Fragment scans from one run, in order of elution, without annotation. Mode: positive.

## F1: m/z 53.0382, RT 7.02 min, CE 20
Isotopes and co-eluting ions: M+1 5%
51.022[86]
53.038[100]

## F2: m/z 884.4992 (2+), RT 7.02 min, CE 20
130.049[8]
138.053[9]
187.108[6]
265.114[10]
463.173[7]
516.197[7]
677.893[11]
884.500[100]
886.000[28]
886.498[11]

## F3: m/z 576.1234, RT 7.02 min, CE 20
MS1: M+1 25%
105.032[25]
131.049[14]
163.073[18]
174.021[68]
180.064[33]
218.011[31]
223.095[100]
397.068[62]
398.072[18]
415.080[21]

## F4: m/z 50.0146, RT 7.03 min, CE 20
49.007[3]
50.015[100]

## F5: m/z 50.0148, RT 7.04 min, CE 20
49.024[1]
50.015[100]

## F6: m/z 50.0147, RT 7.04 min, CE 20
41.002[1]
43.989[1]
50.015[100]

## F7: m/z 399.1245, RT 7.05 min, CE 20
45.033[38]
119.051[25]
149.095[27]
205.047[34]
210.148[42]
213.122[51]
223.059[100]
224.062[40]
267.112[26]
285.066[26]

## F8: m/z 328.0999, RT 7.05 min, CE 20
43.018[50]
44.049[44]
45.034[18]
57.033[25]
60.080[32]
85.028[18]
110.058[21]
152.069[100]
154.086[46]
169.095[19]

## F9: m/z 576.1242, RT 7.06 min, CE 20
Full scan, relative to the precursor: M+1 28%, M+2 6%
105.032[41]
131.048[24]
163.074[30]
174.021[64]
180.064[37]
218.011[45]
223.095[100]
397.068[79]
398.072[16]
415.078[25]

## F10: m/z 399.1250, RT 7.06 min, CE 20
43.018[66]
55.053[67]
103.052[57]
116.070[70]
147.079[67]
222.074[56]
223.057[100]
223.092[58]
223.108[71]
224.127[73]

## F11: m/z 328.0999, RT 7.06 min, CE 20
43.018[48]
44.049[50]
45.033[24]
57.033[43]
60.080[50]
73.028[25]
85.028[48]
152.069[100]
154.085[34]
169.096[25]

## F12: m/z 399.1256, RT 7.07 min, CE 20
40.961[68]
43.018[46]
69.070[27]
105.032[34]
131.047[63]
213.123[50]
223.060[100]
225.071[36]
256.105[28]
337.206[30]

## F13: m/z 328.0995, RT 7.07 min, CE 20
43.018[38]
44.049[23]
45.033[23]
57.033[46]
60.080[37]
141.102[17]
152.069[100]
154.084[27]
169.095[14]
183.112[27]

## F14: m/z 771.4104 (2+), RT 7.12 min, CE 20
60.045[10]
173.090[27]
253.130[11]
313.147[12]
352.127[12]
442.187[13]
685.374[10]
714.385[11]
769.751[10]
771.411[100]

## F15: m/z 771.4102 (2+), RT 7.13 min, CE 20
116.069[22]
173.091[19]
193.079[16]
197.124[16]
214.079[15]
416.246[19]
685.369[16]
685.874[20]
727.113[25]
771.409[100]

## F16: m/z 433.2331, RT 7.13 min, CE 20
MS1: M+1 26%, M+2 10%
58.065[9]
61.010[11]
85.027[9]
122.027[8]
230.120[10]
253.142[17]
254.098[9]
258.145[10]
259.142[8]
433.234[100]

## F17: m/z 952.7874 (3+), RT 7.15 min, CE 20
173.081[44]
186.074[64]
187.107[56]
204.084[100]
256.078[46]
274.089[78]
801.405[52]
856.097[66]
891.681[51]
952.779[59]

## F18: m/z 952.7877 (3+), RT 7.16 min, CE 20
121.027[36]
138.054[38]
144.064[59]
186.074[50]
274.090[80]
772.211[37]
856.085[41]
889.209[34]
891.677[37]
952.784[100]

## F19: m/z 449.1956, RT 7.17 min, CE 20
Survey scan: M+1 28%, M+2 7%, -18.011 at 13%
43.019[5]
43.052[8]
46.064[9]
166.029[5]
197.127[6]
237.109[5]
273.163[100]
274.169[8]
279.117[6]
449.196[53]

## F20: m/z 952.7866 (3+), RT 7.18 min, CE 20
126.055[29]
186.074[56]
198.042[29]
204.086[63]
274.088[50]
292.101[38]
713.813[30]
898.963[52]
952.782[100]
1119.795[41]

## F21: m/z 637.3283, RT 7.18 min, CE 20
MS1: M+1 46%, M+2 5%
84.079[10]
177.054[10]
296.094[9]
443.289[15]
491.774[10]
509.849[10]
516.215[12]
595.892[10]
603.764[9]
637.327[100]

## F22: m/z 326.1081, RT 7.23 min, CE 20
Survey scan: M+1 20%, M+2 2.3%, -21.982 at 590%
43.017[20]
44.049[18]
45.033[28]
55.054[21]
60.080[22]
67.056[15]
134.058[26]
177.051[16]
309.082[18]
326.109[100]

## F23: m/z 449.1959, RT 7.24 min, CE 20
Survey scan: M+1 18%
55.053[5]
177.054[5]
273.165[100]
274.171[15]
449.195[50]

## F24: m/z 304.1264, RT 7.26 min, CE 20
85.028[5]
130.064[100]
131.067[10]
147.075[6]
158.059[6]

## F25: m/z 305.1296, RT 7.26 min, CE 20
55.054[5]
60.080[7]
84.044[8]
85.028[11]
130.049[13]
130.064[100]
131.067[14]
147.075[12]
158.059[5]
175.085[5]

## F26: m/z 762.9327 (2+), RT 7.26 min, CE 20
70.065[42]
72.081[20]
115.085[18]
155.081[18]
183.149[22]
330.199[25]
387.224[16]
390.284[16]
754.431[16]
762.934[100]

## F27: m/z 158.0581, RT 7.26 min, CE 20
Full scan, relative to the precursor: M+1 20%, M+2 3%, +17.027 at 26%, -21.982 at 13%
56.942[61]
70.065[76]
77.037[61]
94.992[17]
129.067[100]
130.063[65]

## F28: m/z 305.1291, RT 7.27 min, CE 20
55.054[15]
60.080[18]
84.044[15]
85.028[34]
130.064[100]
131.067[15]
147.075[10]
158.058[9]
175.085[6]
241.095[6]

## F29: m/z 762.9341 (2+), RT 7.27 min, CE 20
70.065[18]
127.085[17]
183.147[42]
240.169[21]
387.219[31]
703.408[19]
703.907[34]
727.420[16]
762.934[100]
764.443[18]

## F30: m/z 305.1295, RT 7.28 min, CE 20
55.054[22]
57.033[8]
60.080[33]
84.044[17]
85.028[64]
130.048[13]
130.064[100]
131.067[16]
147.075[13]
158.059[8]

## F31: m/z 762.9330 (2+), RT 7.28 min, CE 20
70.065[15]
127.085[20]
155.081[28]
183.148[16]
330.198[22]
387.223[24]
703.902[13]
762.932[100]
813.412[12]
1025.559[12]

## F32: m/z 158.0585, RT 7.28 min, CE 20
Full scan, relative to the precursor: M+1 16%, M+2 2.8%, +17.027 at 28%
41.050[100]
50.014[81]
50.273[19]
56.518[19]
110.262[19]

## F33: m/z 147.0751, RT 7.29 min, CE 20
47.799[12]
51.021[52]
63.024[100]
65.040[91]
70.455[12]
89.038[31]
89.575[12]
99.136[12]
110.935[12]
145.064[65]

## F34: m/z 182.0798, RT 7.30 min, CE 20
41.038[70]
51.024[86]
52.026[54]
53.038[89]
55.053[42]
77.036[42]
79.053[90]
107.050[100]
153.139[47]
179.054[36]

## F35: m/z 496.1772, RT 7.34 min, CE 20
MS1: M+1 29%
115.053[6]
143.048[7]
160.051[9]
171.043[7]
175.073[9]
188.043[8]
203.069[100]
204.070[13]
320.146[21]
496.178[9]

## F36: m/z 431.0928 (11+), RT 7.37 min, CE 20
43.017[14]
45.033[10]
123.080[10]
177.053[17]
199.073[16]
219.137[11]
237.149[10]
255.062[100]
255.156[11]
256.064[19]

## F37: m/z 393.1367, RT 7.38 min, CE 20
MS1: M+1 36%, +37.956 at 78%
57.033[55]
105.069[35]
146.059[50]
158.072[28]
167.069[27]
188.080[35]
259.082[38]
317.112[27]
335.120[41]
393.136[100]

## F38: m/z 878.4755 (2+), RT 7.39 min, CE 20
155.083[15]
162.055[13]
214.080[14]
240.167[12]
268.164[15]
285.153[12]
387.219[16]
878.477[100]
879.983[18]
1076.253[13]

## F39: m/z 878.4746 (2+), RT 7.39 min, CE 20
72.080[15]
155.082[15]
183.147[21]
204.097[11]
211.141[14]
232.091[13]
274.085[12]
387.220[22]
878.471[100]
879.987[19]

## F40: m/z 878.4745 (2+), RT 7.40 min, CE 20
70.065[16]
155.082[18]
183.147[42]
232.091[19]
292.102[11]
313.147[18]
338.084[11]
528.279[14]
819.451[11]
878.473[100]

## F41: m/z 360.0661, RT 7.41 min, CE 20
44.049[94]
57.033[23]
70.028[21]
74.024[23]
85.027[19]
86.096[21]
124.076[22]
141.100[85]
201.122[100]
229.116[20]

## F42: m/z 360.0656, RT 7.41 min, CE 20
44.049[100]
55.054[38]
57.033[40]
57.070[27]
86.096[38]
141.101[57]
169.096[47]
199.019[46]
201.121[96]
302.118[28]

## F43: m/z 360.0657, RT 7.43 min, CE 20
41.038[55]
44.050[98]
86.095[79]
141.102[54]
183.111[61]
200.094[73]
201.122[49]
213.100[100]
273.120[47]
301.114[53]

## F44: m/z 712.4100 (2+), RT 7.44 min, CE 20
44.049[20]
70.064[16]
72.080[43]
213.158[24]
229.153[57]
230.155[19]
286.176[16]
712.408[100]
713.923[18]
714.287[15]

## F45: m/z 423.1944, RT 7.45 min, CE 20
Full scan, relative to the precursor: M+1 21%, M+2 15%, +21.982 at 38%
55.017[48]
57.068[77]
84.080[79]
148.061[47]
229.047[100]
247.094[93]
341.184[52]
359.195[88]
360.194[57]
423.194[47]

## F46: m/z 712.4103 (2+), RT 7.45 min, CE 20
70.064[46]
86.095[16]
155.080[16]
185.163[23]
229.153[100]
286.174[54]
606.340[17]
703.905[17]
712.409[96]
713.913[18]

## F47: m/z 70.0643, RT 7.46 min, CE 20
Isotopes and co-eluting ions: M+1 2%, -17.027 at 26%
68.980[42]
70.064[100]

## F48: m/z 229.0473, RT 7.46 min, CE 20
41.038[34]
53.039[32]
56.057[27]
71.049[34]
115.051[64]
128.060[65]
142.039[25]
155.114[33]
185.057[80]
229.045[100]

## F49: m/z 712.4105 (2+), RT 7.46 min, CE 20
70.065[15]
127.086[16]
155.081[12]
185.164[20]
229.153[71]
286.175[35]
399.255[12]
703.894[11]
712.411[100]
713.919[14]

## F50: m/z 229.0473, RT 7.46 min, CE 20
41.038[60]
43.018[61]
71.309[29]
91.580[37]
115.053[36]
127.055[53]
128.060[92]
157.064[83]
185.058[74]
229.048[100]

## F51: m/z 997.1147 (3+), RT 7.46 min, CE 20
168.063[22]
179.034[27]
186.075[22]
197.043[21]
214.069[20]
274.090[100]
292.099[46]
845.734[43]
997.115[35]
1022.016[31]

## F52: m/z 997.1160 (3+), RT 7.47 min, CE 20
126.055[20]
167.033[27]
196.060[22]
204.084[27]
274.090[71]
275.091[20]
292.100[37]
366.137[17]
886.944[18]
997.116[100]

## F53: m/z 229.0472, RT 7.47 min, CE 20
41.038[27]
53.039[45]
55.018[28]
128.061[31]
129.067[45]
131.047[32]
139.052[55]
157.064[100]
185.061[28]
229.047[89]

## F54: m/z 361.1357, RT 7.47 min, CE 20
44.049[27]
201.122[100]
213.100[28]
229.114[20]
255.110[15]
273.120[43]
283.105[21]
301.116[38]
344.146[15]
361.135[46]

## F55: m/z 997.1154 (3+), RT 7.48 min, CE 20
60.045[25]
126.053[21]
197.042[22]
204.085[74]
274.089[64]
292.100[22]
845.732[30]
900.085[21]
997.118[100]
1010.376[29]

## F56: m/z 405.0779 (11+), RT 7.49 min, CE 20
43.018[9]
45.033[12]
157.063[48]
185.058[16]
195.101[11]
211.139[8]
229.048[100]
229.143[8]
230.050[15]
231.101[8]

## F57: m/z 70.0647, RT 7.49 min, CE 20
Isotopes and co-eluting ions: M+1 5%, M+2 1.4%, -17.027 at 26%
70.065[100]

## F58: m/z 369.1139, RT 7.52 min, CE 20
45.033[9]
60.080[12]
61.039[6]
117.032[14]
134.035[8]
145.028[21]
149.059[12]
150.062[6]
177.054[100]
178.057[8]

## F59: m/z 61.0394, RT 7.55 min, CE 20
45.735[20]
49.010[100]

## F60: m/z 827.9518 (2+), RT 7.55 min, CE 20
127.082[7]
155.078[8]
204.083[6]
204.096[6]
214.081[17]
229.154[28]
232.093[10]
285.152[7]
286.175[10]
827.953[100]

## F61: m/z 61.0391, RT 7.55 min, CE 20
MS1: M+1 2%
43.983[100]
52.681[12]

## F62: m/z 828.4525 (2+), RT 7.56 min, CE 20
70.064[9]
72.081[8]
145.059[9]
155.080[16]
214.080[14]
229.152[50]
232.090[11]
285.153[12]
286.173[12]
828.453[100]

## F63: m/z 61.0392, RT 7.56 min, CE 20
45.303[100]

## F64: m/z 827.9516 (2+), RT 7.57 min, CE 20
70.064[7]
213.120[6]
214.080[10]
229.154[28]
285.153[7]
286.173[32]
313.149[8]
685.368[7]
827.953[100]
829.453[22]

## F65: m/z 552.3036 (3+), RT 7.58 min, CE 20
44.049[37]
70.065[100]
71.066[39]
72.080[34]
145.060[62]
229.152[100]
267.097[46]
288.082[45]
303.162[40]
704.872[35]

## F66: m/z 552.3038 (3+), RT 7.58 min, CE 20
44.050[29]
60.044[22]
70.065[100]
72.079[26]
145.059[22]
227.112[36]
229.153[94]
288.081[47]
572.308[24]
714.367[25]

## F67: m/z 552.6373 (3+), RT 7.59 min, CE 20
60.044[48]
70.065[100]
72.080[45]
155.081[24]
214.081[20]
229.153[73]
230.157[32]
286.172[36]
288.084[22]
331.158[28]

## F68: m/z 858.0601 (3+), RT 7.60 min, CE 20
121.027[24]
126.054[54]
167.032[29]
186.076[26]
204.085[25]
274.089[100]
275.093[44]
292.100[78]
958.471[25]
1060.518[32]

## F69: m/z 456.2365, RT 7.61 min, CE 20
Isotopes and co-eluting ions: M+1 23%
43.018[62]
103.037[28]
139.088[27]
147.117[45]
159.080[26]
192.101[26]
282.187[32]
299.197[41]
388.145[28]
456.235[100]

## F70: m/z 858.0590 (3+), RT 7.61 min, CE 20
126.055[24]
144.062[18]
167.033[17]
187.108[19]
204.085[32]
274.088[100]
284.119[21]
292.100[49]
958.478[18]
958.974[17]

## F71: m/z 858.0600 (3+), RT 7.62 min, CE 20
138.054[22]
186.075[32]
204.084[31]
205.090[17]
274.090[100]
292.099[49]
957.976[17]
958.978[20]
1059.519[26]
1060.025[17]

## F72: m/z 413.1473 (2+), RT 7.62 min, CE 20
122.024[32]
210.095[55]
224.093[32]
237.074[28]
253.114[30]
260.123[55]
274.120[100]
283.124[40]
583.252[31]
584.253[29]

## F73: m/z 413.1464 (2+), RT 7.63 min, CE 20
122.025[44]
210.095[60]
224.596[60]
231.603[51]
239.116[100]
274.118[84]
283.124[44]
568.227[34]
583.251[42]
584.254[46]

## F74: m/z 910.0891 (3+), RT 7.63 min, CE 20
126.054[14]
144.062[19]
168.065[18]
187.106[23]
274.089[100]
292.099[37]
454.153[15]
1036.017[22]
1138.068[15]
1219.079[19]

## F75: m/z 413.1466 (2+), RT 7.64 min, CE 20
45.033[49]
122.025[76]
210.095[39]
231.607[37]
239.117[48]
260.122[57]
274.118[100]
283.123[51]
583.250[39]
584.255[39]

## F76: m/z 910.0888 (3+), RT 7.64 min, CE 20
167.032[23]
179.033[30]
204.085[50]
274.089[100]
284.126[20]
292.101[43]
637.708[21]
1036.019[31]
1138.063[22]
1138.569[20]

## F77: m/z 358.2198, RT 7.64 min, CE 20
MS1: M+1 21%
43.018[23]
44.050[42]
55.054[30]
60.081[39]
133.100[21]
137.022[22]
179.106[36]
183.101[24]
299.074[26]
358.218[100]

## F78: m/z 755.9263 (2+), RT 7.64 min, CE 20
183.146[18]
229.153[27]
286.175[27]
308.102[11]
310.173[13]
513.297[12]
646.207[13]
656.326[13]
736.105[14]
755.924[100]

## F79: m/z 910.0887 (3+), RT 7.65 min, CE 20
167.031[42]
197.044[29]
215.101[34]
274.090[90]
275.095[39]
292.099[100]
293.104[27]
395.226[29]
734.345[30]
759.041[42]

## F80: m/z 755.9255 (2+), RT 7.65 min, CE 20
44.048[41]
70.065[37]
112.105[29]
155.078[37]
159.111[41]
229.154[37]
286.175[46]
370.653[28]
555.016[35]
755.928[100]

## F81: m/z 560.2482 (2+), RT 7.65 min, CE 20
70.065[100]
120.080[38]
133.026[26]
196.055[36]
213.084[38]
366.678[60]
440.211[51]
440.711[33]
520.276[38]
567.270[31]

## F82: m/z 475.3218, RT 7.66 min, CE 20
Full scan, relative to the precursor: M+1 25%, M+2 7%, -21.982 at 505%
43.017[8]
44.049[9]
56.049[7]
105.069[6]
145.100[6]
148.042[7]
456.241[7]
457.238[6]
458.253[10]
475.321[100]

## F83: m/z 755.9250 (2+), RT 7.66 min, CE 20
70.065[49]
122.026[39]
169.058[33]
187.109[35]
230.155[39]
286.175[45]
525.674[34]
755.927[100]
757.430[41]
1282.508[34]

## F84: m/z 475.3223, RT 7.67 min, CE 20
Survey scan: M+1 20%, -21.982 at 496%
173.132[5]
197.079[5]
254.084[4]
265.191[5]
301.218[6]
317.209[5]
456.237[4]
458.252[7]
459.260[4]
475.321[100]

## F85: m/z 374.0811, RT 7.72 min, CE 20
44.049[15]
61.037[30]
69.070[12]
119.082[12]
164.070[13]
180.099[14]
198.051[100]
199.019[13]
213.053[17]
213.095[16]

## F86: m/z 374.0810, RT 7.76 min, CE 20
41.038[33]
43.053[32]
56.048[27]
125.018[29]
154.084[34]
180.104[28]
193.271[28]
198.049[100]
199.053[26]
226.106[25]

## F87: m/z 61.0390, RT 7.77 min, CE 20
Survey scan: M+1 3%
61.007[100]

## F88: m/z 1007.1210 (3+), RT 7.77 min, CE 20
126.054[16]
168.064[21]
187.075[16]
197.041[21]
220.053[14]
274.090[100]
292.103[15]
581.277[18]
834.937[16]
1009.917[16]

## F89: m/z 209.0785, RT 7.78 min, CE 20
41.038[55]
43.016[58]
51.021[45]
55.018[97]
55.055[100]
65.038[43]
74.003[44]
106.063[51]
138.089[47]
147.114[45]

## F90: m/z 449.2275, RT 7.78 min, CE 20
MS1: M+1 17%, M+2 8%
43.018[16]
55.018[12]
55.054[15]
130.051[11]
131.085[10]
227.125[17]
233.060[11]
237.201[10]
274.104[11]
449.227[100]

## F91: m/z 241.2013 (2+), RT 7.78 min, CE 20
55.054[5]
58.065[100]

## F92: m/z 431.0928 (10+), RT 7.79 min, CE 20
43.017[10]
44.049[7]
101.006[7]
137.057[8]
181.119[8]
199.069[7]
255.063[100]
256.069[11]
277.096[6]
433.307[10]

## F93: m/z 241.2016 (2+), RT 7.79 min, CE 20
41.038[6]
42.033[5]
55.054[5]
58.065[100]
81.069[9]

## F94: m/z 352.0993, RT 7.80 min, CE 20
55.054[12]
61.010[7]
85.027[12]
130.063[100]
131.068[10]
144.079[16]
172.074[6]
176.069[35]
177.053[28]
316.079[8]

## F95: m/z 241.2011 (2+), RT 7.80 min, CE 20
41.038[8]
58.065[100]
59.068[7]
81.069[4]
342.263[4]

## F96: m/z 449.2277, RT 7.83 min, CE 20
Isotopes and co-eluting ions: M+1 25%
57.070[11]
60.080[14]
85.029[11]
125.095[12]
158.099[11]
160.031[9]
219.136[12]
227.127[11]
274.143[13]
449.227[100]

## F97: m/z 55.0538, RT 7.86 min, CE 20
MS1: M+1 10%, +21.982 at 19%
54.006[100]

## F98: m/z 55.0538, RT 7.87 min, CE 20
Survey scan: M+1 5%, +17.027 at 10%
52.176[100]

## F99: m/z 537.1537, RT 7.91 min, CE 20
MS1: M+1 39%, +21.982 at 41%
129.068[6]
141.068[6]
157.063[4]
159.079[5]
175.074[29]
187.073[9]
189.091[6]
205.084[100]
206.087[13]
219.101[8]

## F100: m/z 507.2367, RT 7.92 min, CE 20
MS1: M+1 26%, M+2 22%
331.206[100]
332.209[13]
491.225[6]
507.237[41]

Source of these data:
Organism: Homo sapiens
Acquired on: Bruker TIMS tof MS
Study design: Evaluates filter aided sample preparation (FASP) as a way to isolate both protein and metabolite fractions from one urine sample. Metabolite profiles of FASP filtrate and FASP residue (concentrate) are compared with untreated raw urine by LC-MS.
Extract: FASP residue (concentrate)
Material: urine
Sample: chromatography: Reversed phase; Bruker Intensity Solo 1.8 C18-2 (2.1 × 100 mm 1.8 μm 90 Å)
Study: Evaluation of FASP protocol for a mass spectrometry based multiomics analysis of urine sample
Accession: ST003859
